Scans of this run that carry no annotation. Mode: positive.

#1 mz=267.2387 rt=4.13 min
strong (>30%): 197.131 173.131 159.116 183.114 155.087 145.105 168.092 169.100 209.130 135.129 181.096 171.119 233.188 172.128 161.138 235.125 119.086 170.103 185.129 249.168 131.082 224.147 154.077 233.836 157.097 251.211 195.074 211.148

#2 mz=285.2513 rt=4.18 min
strong (>30%): 119.084 151.111 241.191 165.120 185.134 267.210 159.116 169.100 187.109 199.146 268.215 243.173 175.146 229.157 229.933 183.118 131.083 144.090 177.157 201.137 189.156 215.179 145.100 197.134 269.221 125.101 230.161 175.116

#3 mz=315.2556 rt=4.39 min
strong (>30%): 313.218 253.936 108.095 209.207 241.167 273.106 202.904 229.085 275.043 239.085 197.130 273.044 276.934 313.176 181.103 250.183 258.122 294.960 212.145 273.184 295.261 163.068 174.905 299.199
medium (5-30%): 215.137 235.206 258.173 263.236

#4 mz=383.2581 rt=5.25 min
strong (>30%): 342.210 341.219 327.229 219.147 183.143 325.209 183.103 257.041 305.240 318.927 339.335 253.953 133.063 207.119 289.049 381.303 237.858 324.190 339.211

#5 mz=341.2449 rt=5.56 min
strong (>30%): 281.150 323.197 283.165
medium (5-30%): 309.183 282.150 324.196 296.173 212.998 225.077 299.162 134.977 241.161 261.079 155.175 284.165 339.207 224.913 188.918 310.186 173.092 273.041 294.059

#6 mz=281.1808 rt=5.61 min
strong (>30%): 149.092 159.119 222.022 163.145 123.117 185.154 242.170 171.114 263.164 187.161 219.097 265.175 267.209 164.082 264.130 207.173 107.966 149.016 249.134 258.072 210.896 248.239

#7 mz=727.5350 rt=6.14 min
strong (>30%): 723.499 444.858 561.303 697.860 175.956 661.130 572.421 686.766 300.994 510.240 579.795 162.948 442.825 623.062 723.560 176.027 302.146 430.918 604.268 386.231 586.286 544.102 604.928 203.178 321.160 539.850 562.840 616.943

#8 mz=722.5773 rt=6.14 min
strong (>30%): 247.206 365.152 673.730 522.184 291.229 283.207 442.296 220.936 301.139 422.877 367.833 515.250 438.185 622.759 281.939 480.867 580.342 243.123 271.169 406.849 508.820 705.474

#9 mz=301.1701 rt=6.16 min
strong (>30%): 258.279 299.214 185.139 281.061 283.176 279.093 193.076 134.952 171.005 227.176 239.053 158.107 157.063 159.115 190.926 267.225 157.101 269.209 283.042 177.111 260.120 285.220

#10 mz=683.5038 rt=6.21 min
strong (>30%): 539.308 158.966 568.703 658.512 199.094 230.112 268.961 450.824 476.934 489.289 496.711 603.132 597.331 681.659 226.949 265.977 350.942 502.939 548.766 553.770 133.980 184.076 349.029 326.926 680.475

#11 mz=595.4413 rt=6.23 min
strong (>30%): 527.277 220.930 575.409 199.097 203.061 248.899 315.066 171.060 429.284 528.865 509.268 521.792 593.389 592.430 554.909 593.302

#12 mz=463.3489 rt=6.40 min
strong (>30%): 337.158 393.913 173.135 377.195 243.122 378.209 214.917 433.230 292.796 360.214 417.842 461.320 227.050 326.897 383.065

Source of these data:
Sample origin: Cyanobacteria
MS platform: maXis
Preparation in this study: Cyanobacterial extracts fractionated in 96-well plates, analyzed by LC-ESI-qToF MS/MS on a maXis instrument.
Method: LC-ESI-qToF MS/MS, maXis
Dataset: Cyanobacteria
MassIVE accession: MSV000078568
